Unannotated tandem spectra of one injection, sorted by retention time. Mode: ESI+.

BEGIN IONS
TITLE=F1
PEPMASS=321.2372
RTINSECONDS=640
91.056 4
108.087 5
113.058 5
119.084 9
130.074 4
131.082 4
133.043 4
133.105 7
133.943 4
134.104 5
143.086 5
147.111 5
159.114 9
165.085 4
173.132 7
175.144 7
177.160 4
185.121 4
194.128 5
199.143 7
200.156 4
201.163 10
202.195 4
207.086 6
213.162 4
220.132 4
228.097 5
237.131 4
244.210 6
255.165 4
257.125 4
269.216 5
287.231 4
296.227 4
310.732 4
321.234 100
END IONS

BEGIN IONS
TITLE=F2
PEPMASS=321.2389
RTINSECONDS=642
93.071 4
98.103 4
107.084 5
131.083 6
133.102 5
135.115 6
137.099 4
137.125 4
145.101 7
149.129 7
159.112 6
163.151 4
169.009 5
171.068 4
171.114 4
175.139 4
177.155 4
179.145 5
183.104 4
185.129 4
191.137 4
193.114 4
201.164 18
201.187 4
217.110 6
219.174 5
246.113 4
259.231 4
305.245 7
306.250 4
319.242 4
321.235 100
END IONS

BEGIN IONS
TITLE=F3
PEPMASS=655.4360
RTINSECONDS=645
158.988 11
161.990 13
185.008 15
189.000 14
199.024 13
203.023 15
215.055 18
217.054 11
231.051 14
257.063 15
271.078 33
272.086 12
286.079 11
298.097 14
299.114 27
301.102 14
321.232 21
322.233 12
336.169 23
337.175 71
338.179 23
339.176 28
353.171 26
354.174 24
355.182 76
356.187 15
357.184 21
370.186 13
371.183 100
372.184 26
373.182 69
374.186 28
375.179 21
391.189 16
653.436 17
655.431 15
END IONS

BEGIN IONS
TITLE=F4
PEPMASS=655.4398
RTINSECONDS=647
170.990 11
174.987 11
185.007 12
187.003 18
211.053 9
213.033 11
215.056 30
217.048 11
227.045 9
232.107 9
271.079 19
284.081 18
285.089 14
299.112 17
300.115 16
311.105 11
321.236 29
336.173 16
337.175 30
338.184 12
339.174 15
353.172 37
354.175 32
355.180 40
355.230 9
356.187 14
357.190 12
357.249 10
369.164 9
371.184 100
372.186 36
373.182 42
375.181 24
391.190 17
393.189 10
653.427 9
END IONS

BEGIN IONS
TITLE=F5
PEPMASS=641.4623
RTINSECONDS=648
131.082 6
148.121 4
155.066 6
162.986 6
176.854 5
220.955 5
222.833 5
244.895 5
263.244 6
290.204 5
300.252 6
321.232 19
322.238 9
323.250 5
328.258 5
337.201 7
338.218 5
339.214 19
340.222 12
343.216 100
343.285 7
344.222 28
345.229 15
347.239 5
349.271 12
355.210 7
357.224 36
359.204 5
371.210 5
373.207 6
375.235 9
376.246 7
399.248 5
638.389 5
639.238 5
639.489 5
END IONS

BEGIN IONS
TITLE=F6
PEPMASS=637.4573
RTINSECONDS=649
236.165 10
281.249 10
299.253 13
301.129 16
305.173 11
321.238 87
322.231 15
323.228 14
327.229 11
337.202 52
337.269 13
338.116 10
338.203 19
339.192 23
339.217 10
340.190 10
341.196 11
343.215 53
353.170 11
355.209 100
356.211 15
357.226 21
359.212 11
367.158 10
371.179 11
373.219 61
374.213 16
375.239 18
427.258 10
601.410 12
634.308 14
634.400 14
635.313 12
635.428 17
635.452 25
637.453 19
END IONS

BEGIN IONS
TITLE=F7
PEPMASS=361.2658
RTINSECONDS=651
85.942 12
91.054 14
95.087 12
98.974 19
114.949 15
118.071 11
123.111 15
125.095 14
131.081 21
135.083 13
135.122 12
145.110 13
152.101 14
158.994 12
165.085 12
178.172 12
192.063 13
193.089 11
197.087 13
199.062 16
199.126 11
200.122 14
201.134 15
219.015 11
231.055 12
231.190 12
245.225 16
247.169 12
250.023 14
279.266 12
317.236 11
319.205 11
323.201 18
341.277 11
359.209 12
361.264 100
END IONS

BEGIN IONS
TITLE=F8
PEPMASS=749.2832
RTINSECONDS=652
193.114 12
194.124 24
196.011 8
214.020 7
225.013 16
239.998 25
241.007 9
242.013 7
243.024 8
358.761 7
361.141 6
361.264 6
367.147 6
368.155 6
376.122 8
377.129 65
378.133 15
395.138 41
396.143 18
451.276 9
452.283 7
471.341 6
547.260 25
548.266 45
549.273 21
550.270 7
578.148 100
579.153 54
580.151 17
590.412 25
591.417 12
592.428 9
608.423 8
609.431 7
626.431 6
749.283 91
END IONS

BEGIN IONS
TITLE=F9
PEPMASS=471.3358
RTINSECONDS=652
119.084 5
121.100 3
123.115 3
133.008 3
149.090 3
151.075 3
153.094 4
153.122 3
163.146 3
165.087 3
167.095 3
167.139 3
181.159 3
187.071 3
197.095 3
200.160 3
208.091 3
213.092 4
233.184 5
234.159 3
235.155 3
242.208 3
243.060 4
251.102 3
263.130 3
272.170 3
311.160 3
313.141 3
321.270 6
322.296 4
331.196 4
365.787 3
372.271 3
381.261 4
469.320 4
471.336 100
END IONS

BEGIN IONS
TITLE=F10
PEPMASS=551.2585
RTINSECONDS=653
407.221 1
408.222 1
421.199 1
421.229 2
422.241 1
423.247 4
424.249 1
435.210 2
436.219 2
449.222 1
450.230 2
451.241 6
452.240 2
463.210 2
464.210 1
477.224 2
478.230 2
480.244 1
494.227 1
495.268 14
496.274 5
497.278 1
505.255 2
507.234 2
508.237 5
509.245 1
522.257 3
523.263 42
524.266 18
525.269 4
533.246 2
534.250 1
535.226 1
536.232 7
537.236 2
551.258 100
END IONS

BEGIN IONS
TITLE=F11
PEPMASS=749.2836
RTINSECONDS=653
151.077 4
193.116 12
194.125 23
195.127 8
196.011 6
225.010 16
240.000 21
241.002 6
242.015 5
265.076 5
292.060 5
309.071 8
321.241 4
361.266 5
367.147 7
368.157 9
376.123 11
377.132 71
377.230 8
378.134 21
395.142 36
396.144 8
412.144 7
451.288 5
471.341 7
547.261 21
548.268 42
549.267 13
550.271 5
578.147 93
579.152 43
580.158 10
581.160 5
590.404 4
608.409 5
749.283 100
END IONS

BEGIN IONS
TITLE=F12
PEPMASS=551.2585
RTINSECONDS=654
407.222 1
408.226 1
421.238 1
422.241 1
423.248 4
424.255 2
435.212 2
436.218 3
449.229 2
450.233 3
451.244 7
452.245 2
463.208 4
464.210 1
477.221 2
479.207 1
479.278 1
480.245 1
494.228 2
495.268 15
496.271 5
497.271 1
505.256 1
507.230 2
508.238 3
509.238 1
522.258 2
523.264 38
524.267 16
525.267 4
533.242 1
535.224 1
536.236 6
537.241 2
551.258 100
END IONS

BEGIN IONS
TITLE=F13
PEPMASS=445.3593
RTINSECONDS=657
95.086 4
107.084 5
112.019 3
119.085 5
121.098 6
122.069 4
133.097 7
137.092 7
149.094 14
149.132 4
151.072 6
151.139 4
161.130 6
165.089 100
166.091 16
167.094 3
175.142 4
177.160 5
178.162 4
187.142 4
189.088 4
190.169 3
191.103 9
203.174 14
205.117 5
215.183 4
219.221 3
226.169 3
245.228 3
249.188 3
313.085 3
356.220 3
357.271 3
380.335 3
401.300 3
443.328 24
END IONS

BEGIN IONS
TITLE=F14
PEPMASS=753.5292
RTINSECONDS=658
126.093 6
151.071 12
165.089 12
166.083 13
168.099 5
180.097 5
225.006 6
236.167 5
321.236 5
328.153 7
376.125 4
385.330 5
425.334 12
427.343 7
451.323 5
452.274 7
453.285 6
455.303 13
455.342 6
456.309 7
457.315 10
458.313 5
579.155 11
590.407 7
592.425 100
593.430 55
594.433 15
608.424 5
610.432 28
611.435 20
717.510 13
718.520 11
750.278 7
751.292 9
751.361 5
751.494 6
END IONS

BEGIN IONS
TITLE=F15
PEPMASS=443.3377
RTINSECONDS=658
95.088 8
107.082 5
109.098 4
121.098 7
123.115 5
131.086 5
133.098 5
135.114 9
137.095 8
145.096 6
147.112 6
148.112 5
149.093 6
149.130 10
151.071 6
161.126 6
163.143 5
165.088 100
166.091 11
173.132 6
175.142 6
176.148 6
177.158 7
178.172 7
190.161 5
191.171 10
203.174 15
204.182 8
215.175 5
217.194 5
227.170 5
229.189 7
241.191 6
379.329 5
423.351 4
441.288 5
END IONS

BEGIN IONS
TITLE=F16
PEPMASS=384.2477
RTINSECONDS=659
91.052 5
103.054 4
107.044 5
119.054 4
121.099 4
128.058 5
129.047 3
131.048 14
135.041 100
135.113 6
136.043 11
143.049 5
145.065 4
149.008 3
158.814 3
159.041 5
161.056 8
171.110 6
173.056 4
174.061 3
175.069 5
183.085 4
185.055 6
187.071 5
189.082 5
189.166 4
193.929 4
203.034 4
217.120 4
225.159 5
250.083 4
263.208 4
271.168 7
283.169 3
355.200 4
384.245 12
END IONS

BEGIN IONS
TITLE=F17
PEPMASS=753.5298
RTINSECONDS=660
147.097 14
148.075 11
151.075 17
165.088 16
168.102 24
175.143 16
180.100 20
225.011 13
240.003 16
321.235 13
321.319 11
328.147 28
343.230 12
377.229 12
378.125 17
396.149 12
413.339 20
452.326 14
453.375 21
455.296 19
457.322 28
459.319 15
579.157 21
580.164 15
592.430 100
592.495 12
593.432 67
594.435 24
595.434 19
608.410 14
610.437 37
611.432 33
611.490 12
626.417 13
718.509 13
751.455 15
END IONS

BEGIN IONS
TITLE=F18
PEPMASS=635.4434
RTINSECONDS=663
131.077 16
133.098 8
141.051 10
144.087 12
175.100 9
184.100 8
185.075 9
193.083 10
227.117 8
255.217 9
301.140 10
321.234 100
322.236 43
330.147 8
331.205 9
335.113 14
335.253 31
336.124 14
337.202 36
338.204 9
339.166 8
339.191 9
341.214 10
355.208 62
356.214 26
371.188 10
373.223 53
374.226 20
461.204 8
462.174 9
499.401 8
552.398 9
619.833 10
633.262 11
633.329 21
633.403 60
END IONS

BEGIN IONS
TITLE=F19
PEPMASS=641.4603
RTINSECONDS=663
109.098 5
133.101 7
135.114 4
157.027 5
161.134 5
166.088 8
173.005 4
189.162 6
202.079 6
213.113 5
213.136 5
249.184 4
301.132 5
302.142 5
317.210 4
321.236 23
322.232 6
341.209 11
341.239 9
343.217 100
344.219 34
345.118 6
345.197 4
345.234 8
346.756 5
347.239 7
353.180 8
354.168 5
371.188 9
377.138 4
458.289 4
495.327 4
638.296 5
639.296 7
639.346 5
639.415 6
END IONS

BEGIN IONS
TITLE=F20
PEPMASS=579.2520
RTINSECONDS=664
447.213 3
462.237 2
489.257 4
506.224 5
507.268 3
517.249 2
535.263 100
536.266 43
537.273 13
538.278 3
579.257 2
END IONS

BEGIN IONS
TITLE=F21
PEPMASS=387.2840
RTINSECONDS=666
121.101 6
131.044 9
131.077 6
135.041 6
135.080 9
145.101 7
151.074 31
151.116 6
152.075 11
161.057 9
161.098 8
163.112 10
167.010 6
167.147 6
173.090 9
175.109 17
176.111 6
177.084 23
181.130 6
184.978 6
189.121 13
191.015 7
191.103 100
192.104 12
193.053 7
193.122 7
195.124 6
205.118 17
228.094 6
235.210 7
241.053 6
242.215 6
273.127 7
328.233 7
330.204 6
369.280 9
END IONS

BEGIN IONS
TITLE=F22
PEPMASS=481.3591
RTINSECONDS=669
89.059 8
106.075 8
121.910 8
123.078 8
133.098 9
135.117 9
149.092 16
158.106 9
164.069 10
165.086 27
169.949 8
175.134 9
185.149 8
192.099 8
224.078 9
231.138 8
232.053 8
243.249 8
246.178 8
261.994 8
282.071 9
315.255 14
319.218 10
323.000 8
335.071 11
355.150 9
381.188 9
391.203 9
397.305 18
411.329 9
430.157 8
451.364 13
466.389 8
469.804 9
479.329 10
481.357 100
END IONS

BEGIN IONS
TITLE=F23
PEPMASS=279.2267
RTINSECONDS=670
66.058 11
91.053 12
93.072 11
95.054 13
95.085 20
105.071 12
107.086 11
109.064 11
109.098 36
115.964 10
119.082 12
123.111 11
124.130 10
135.114 19
141.990 11
146.113 11
149.021 100
149.098 10
149.130 11
150.024 15
151.024 16
161.130 13
165.956 10
170.053 11
172.916 10
173.130 16
177.163 12
179.164 10
184.989 10
196.992 10
201.044 13
202.091 11
231.829 10
235.052 11
262.145 10
279.229 19
END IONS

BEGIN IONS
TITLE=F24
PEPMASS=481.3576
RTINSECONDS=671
95.081 8
109.064 9
111.034 7
119.073 8
121.101 8
131.084 9
136.995 8
139.113 7
141.063 9
149.091 20
151.102 7
165.086 31
171.138 9
181.126 8
187.143 9
188.073 8
231.055 8
233.039 8
272.167 9
273.116 8
297.193 8
319.279 8
324.158 8
329.246 10
343.021 8
343.203 8
372.655 8
397.203 9
397.299 24
429.349 8
451.340 10
452.288 9
453.384 8
461.416 8
467.347 8
481.356 100
END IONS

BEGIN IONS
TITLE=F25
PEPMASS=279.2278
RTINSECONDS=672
90.918 8
91.052 14
93.069 9
94.074 13
95.086 51
96.087 16
101.056 9
103.981 9
107.083 38
109.100 39
110.100 12
113.984 9
117.070 23
119.082 9
121.027 25
121.101 14
123.112 25
131.084 19
132.082 8
133.095 19
137.130 30
145.098 13
147.114 13
149.021 100
149.096 14
149.129 20
150.023 28
151.108 9
159.115 10
173.127 24
179.038 9
187.146 19
193.127 9
206.986 9
209.149 10
223.162 14
END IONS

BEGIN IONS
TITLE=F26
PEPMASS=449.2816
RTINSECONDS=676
95.083 16
99.046 19
100.066 16
113.027 17
129.071 19
129.105 18
136.072 40
137.092 23
145.103 16
151.072 91
152.079 17
165.050 25
165.089 100
166.092 100
167.097 16
171.057 17
173.073 18
177.087 39
183.104 17
191.102 38
197.126 20
199.230 19
205.115 24
209.062 16
217.112 16
235.241 18
253.132 17
263.234 16
263.273 19
269.038 18
274.033 18
301.216 29
375.244 17
436.110 15
447.262 21
449.280 43
END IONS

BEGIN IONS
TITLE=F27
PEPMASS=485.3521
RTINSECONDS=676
99.056 4
124.081 4
137.093 5
151.075 4
152.081 3
159.120 3
160.079 3
160.122 3
161.126 5
165.085 4
166.086 3
166.808 4
179.137 4
180.107 4
187.033 3
189.122 3
190.098 3
199.012 3
201.140 4
205.092 4
209.154 4
226.115 7
231.146 4
233.163 3
252.115 4
253.107 4
259.849 3
285.234 4
319.254 4
323.011 4
356.301 4
433.313 4
433.515 3
482.181 4
483.345 9
485.353 100
END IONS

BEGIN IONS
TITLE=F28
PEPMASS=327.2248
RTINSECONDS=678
99.078 9
105.066 8
121.097 13
135.115 11
139.073 9
145.106 8
149.129 8
157.093 8
161.137 8
162.044 9
163.159 10
173.139 12
175.144 10
182.113 9
184.042 8
184.857 9
185.076 12
201.152 8
213.070 8
226.935 10
238.118 9
240.101 11
244.122 9
248.166 10
257.160 10
264.148 9
265.153 9
266.171 8
278.869 10
281.167 10
283.054 9
284.203 8
303.183 12
307.247 10
325.211 19
327.226 100
END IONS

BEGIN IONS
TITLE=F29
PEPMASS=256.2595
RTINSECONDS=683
90.041 7
102.090 14
103.050 7
105.072 8
107.056 7
107.082 7
111.074 6
115.958 7
116.103 6
116.985 7
117.958 8
125.093 8
130.127 9
134.927 6
137.072 9
138.172 6
144.136 14
147.119 8
149.124 8
152.059 8
154.110 9
158.156 8
171.115 10
175.112 6
184.082 6
189.094 10
191.158 7
201.013 6
203.889 8
214.200 6
214.887 7
215.077 7
215.879 12
231.010 8
238.250 10
256.258 100
END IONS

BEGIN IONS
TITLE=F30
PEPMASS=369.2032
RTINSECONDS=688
107.085 5
109.099 5
116.970 7
141.071 6
145.029 5
147.117 7
149.066 5
150.102 5
160.920 6
172.994 6
179.052 5
183.945 5
194.121 7
197.057 5
197.135 5
198.992 6
200.965 6
215.057 5
216.981 9
217.996 6
221.092 5
223.142 5
234.945 6
234.989 14
248.969 5
257.117 6
257.225 6
268.271 6
270.067 5
280.338 6
290.723 5
318.817 5
320.248 7
327.228 12
341.161 5
369.201 100
END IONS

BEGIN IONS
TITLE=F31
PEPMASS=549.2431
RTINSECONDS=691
225.102 3
419.187 4
420.226 3
421.239 6
422.228 2
433.197 8
434.203 5
435.191 2
447.214 8
448.219 4
449.224 4
450.220 2
461.189 7
462.190 4
463.204 2
464.221 3
475.206 4
479.235 2
481.260 2
492.209 4
493.254 10
494.254 3
503.232 3
506.221 2
506.731 2
507.242 2
509.240 3
513.287 2
520.248 2
521.247 37
522.254 13
522.382 2
523.253 4
531.235 2
532.239 2
549.242 100
END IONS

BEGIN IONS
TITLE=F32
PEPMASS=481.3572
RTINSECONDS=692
60.913 12
107.084 15
109.099 14
125.097 12
142.057 17
147.114 19
149.098 11
149.170 15
152.076 14
161.134 11
162.938 15
165.086 24
186.134 11
189.129 13
191.103 19
197.123 11
207.177 13
219.207 11
223.130 11
225.162 12
239.104 12
252.152 11
262.180 12
266.196 12
285.160 16
313.249 14
338.270 11
361.070 13
367.150 11
369.366 13
439.241 11
454.468 12
460.219 13
464.845 13
479.333 24
481.358 100
END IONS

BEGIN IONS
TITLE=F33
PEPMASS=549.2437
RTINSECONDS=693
231.170 2
278.245 1
419.211 2
420.230 3
421.233 8
422.232 2
433.203 8
434.199 1
447.207 4
448.220 2
449.227 2
450.238 3
461.191 6
462.193 3
464.224 2
465.235 2
475.200 4
476.213 2
478.226 3
479.264 2
488.526 1
492.212 4
493.253 14
494.259 6
495.267 2
503.241 4
504.247 1
505.245 3
509.245 2
520.240 3
521.249 47
522.249 18
523.258 5
531.229 2
532.234 3
549.243 100
END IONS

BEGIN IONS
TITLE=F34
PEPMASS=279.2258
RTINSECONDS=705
93.069 8
98.973 7
100.034 12
104.927 6
105.068 9
107.084 14
114.084 7
115.056 8
121.099 6
129.063 9
130.996 7
133.918 8
134.090 9
139.110 7
143.987 7
147.044 7
149.020 100
149.134 9
150.025 16
156.880 7
169.100 8
170.094 7
184.057 8
187.003 8
192.082 7
196.047 7
211.032 9
213.020 6
222.115 9
225.159 7
226.213 9
229.053 7
233.147 7
234.113 10
237.186 7
241.115 7
END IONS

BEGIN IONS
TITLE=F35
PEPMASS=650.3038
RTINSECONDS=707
149.127 3
151.119 3
155.071 4
165.064 3
179.065 3
180.097 3
207.127 3
264.263 3
290.167 3
299.204 4
315.233 4
317.207 3
331.168 4
331.247 3
332.196 3
337.291 3
341.142 3
343.260 3
344.222 3
345.229 4
349.205 3
351.239 6
353.237 3
372.084 3
429.766 3
463.223 3
507.242 5
520.231 5
524.675 3
533.236 3
534.240 4
537.362 3
647.431 4
647.469 5
648.448 7
650.306 100
END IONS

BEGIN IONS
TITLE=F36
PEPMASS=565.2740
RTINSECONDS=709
127.041 2
129.059 2
145.096 3
161.133 2
173.165 2
201.130 2
213.073 1
213.129 2
229.159 2
258.288 1
269.220 2
279.177 2
445.957 2
465.978 2
476.237 2
479.203 2
483.443 2
491.888 2
493.286 4
493.422 2
500.138 2
505.275 2
506.261 4
507.232 8
508.230 8
517.347 2
528.186 2
533.239 4
534.254 4
535.246 6
536.243 1
536.278 2
537.267 4
563.240 2
563.280 2
565.276 100
END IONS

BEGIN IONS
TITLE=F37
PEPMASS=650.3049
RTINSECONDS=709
111.079 3
125.098 3
144.080 4
157.123 3
183.112 4
187.150 3
195.114 3
197.137 3
202.032 3
221.059 3
229.150 4
243.175 5
246.940 3
248.101 3
252.168 3
264.260 3
277.228 3
302.146 3
319.258 3
337.228 5
341.190 3
351.240 5
353.085 3
355.218 3
355.266 3
357.291 4
402.142 4
448.231 4
495.147 4
507.228 11
526.078 3
635.278 3
635.320 4
647.430 4
647.465 4
650.304 100
END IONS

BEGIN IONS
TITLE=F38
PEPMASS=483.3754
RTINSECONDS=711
109.102 10
137.960 13
145.091 12
151.075 10
163.114 10
167.795 10
170.993 10
173.058 10
174.014 13
176.112 11
185.044 10
186.010 10
197.180 10
202.889 11
205.112 11
209.034 10
209.980 10
217.158 10
220.003 10
227.139 11
274.838 10
280.125 11
281.124 12
303.181 13
314.992 12
321.283 15
327.230 12
339.039 11
351.243 10
373.006 11
399.315 15
422.353 12
465.305 11
465.361 16
481.356 86
483.375 100
END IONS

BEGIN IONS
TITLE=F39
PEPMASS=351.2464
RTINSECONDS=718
91.055 9
95.085 15
99.057 9
101.059 9
107.085 11
109.062 9
123.077 40
132.052 9
132.998 8
143.084 8
146.067 8
151.144 9
153.068 8
153.125 10
157.094 8
161.989 8
177.161 9
179.141 100
180.140 13
185.945 9
193.159 9
201.152 11
211.111 9
230.112 8
241.017 9
241.174 10
261.245 9
273.228 9
275.236 9
285.188 8
293.209 9
304.273 8
320.961 10
331.256 11
349.191 14
349.269 22
END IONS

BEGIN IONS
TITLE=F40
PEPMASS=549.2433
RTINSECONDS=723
93.088 5
119.086 8
135.117 5
158.957 5
185.038 5
194.088 6
203.138 5
209.045 5
231.056 5
233.115 5
233.136 5
250.102 5
251.027 5
263.131 6
267.055 6
272.079 6
273.028 6
283.137 6
285.184 5
288.987 6
289.164 5
337.268 7
338.263 8
423.153 5
451.352 6
452.359 5
455.352 7
490.226 10
491.252 6
507.229 6
513.340 5
521.250 11
523.263 18
531.264 5
547.400 6
549.244 100
END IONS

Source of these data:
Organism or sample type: Homo sapiens
Mass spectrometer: maXis
Study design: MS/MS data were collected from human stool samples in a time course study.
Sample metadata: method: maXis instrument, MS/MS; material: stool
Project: Human Stool Study from Human Stool
